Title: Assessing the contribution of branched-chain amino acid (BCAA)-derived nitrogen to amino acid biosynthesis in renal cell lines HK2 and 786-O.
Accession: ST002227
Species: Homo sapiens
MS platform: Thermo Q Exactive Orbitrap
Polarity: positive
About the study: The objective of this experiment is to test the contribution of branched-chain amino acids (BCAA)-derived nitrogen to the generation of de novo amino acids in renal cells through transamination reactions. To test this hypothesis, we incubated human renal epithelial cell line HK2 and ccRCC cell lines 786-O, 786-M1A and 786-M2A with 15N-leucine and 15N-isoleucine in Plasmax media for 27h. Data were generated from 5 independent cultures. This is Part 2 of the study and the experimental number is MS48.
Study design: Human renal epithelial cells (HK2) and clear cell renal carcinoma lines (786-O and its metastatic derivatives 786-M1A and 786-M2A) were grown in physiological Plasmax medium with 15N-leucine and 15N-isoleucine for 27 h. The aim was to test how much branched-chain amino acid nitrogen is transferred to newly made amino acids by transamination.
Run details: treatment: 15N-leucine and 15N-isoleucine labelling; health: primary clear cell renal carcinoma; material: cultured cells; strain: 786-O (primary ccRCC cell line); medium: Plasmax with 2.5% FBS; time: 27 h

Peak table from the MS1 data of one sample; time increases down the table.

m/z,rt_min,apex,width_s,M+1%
212.032,21.03,1.6e5,87,-
275.103,21.03,1.3e5,82,-
100.039,21.05,1.2e5,136,-
98.984,21.12,9.5e5,6,-
306.253,21.12,3.0e5,276,-
212.086,21.12,2.3e5,53,-
141.090,21.14,1.9e5,233,-
212.108,21.14,1.0e5,108,-
212.084,21.16,2.6e5,142,-
215.163,21.16,1.8e5,267,-
570.455,21.18,1.8e5,14,33
159.065,21.18,1.6e5,204,-
98.984,21.20,9.8e5,8,-
254.173,21.20,2.0e5,35,-
512.414,21.20,1.6e5,16,-
614.481,21.20,1.0e5,19,-
232.190,21.22,5.6e5,38,13
526.429,21.22,2.7e5,17,29
468.388,21.22,2.4e5,16,30
212.062,21.22,1.1e5,27,-
343.294,21.22,1.1e5,25,-
424.361,21.25,3.1e5,14,30
212.127,21.27,1.2e5,29,-
327.027,21.27,1.2e5,127,-
406.221,21.27,1.1e5,31,-
252.158,21.27,1.0e5,60,-
482.403,21.29,3.7e5,17,30
332.161,21.29,2.3e5,18,24
172.132,21.29,2.1e5,68,-
121.966,21.29,1.8e5,108,-
260.221,21.31,7.2e5,16,16
438.377,21.31,4.7e5,13,29
452.393,21.31,2.4e5,16,27
282.203,21.31,2.2e5,21,-
220.132,21.31,2.0e5,18,-
496.419,21.31,1.8e5,20,-
540.445,21.31,1.6e5,13,-
313.189,21.31,1.5e5,25,-
256.174,21.31,1.4e5,13,-
161.095,21.31,1.3e5,34,-
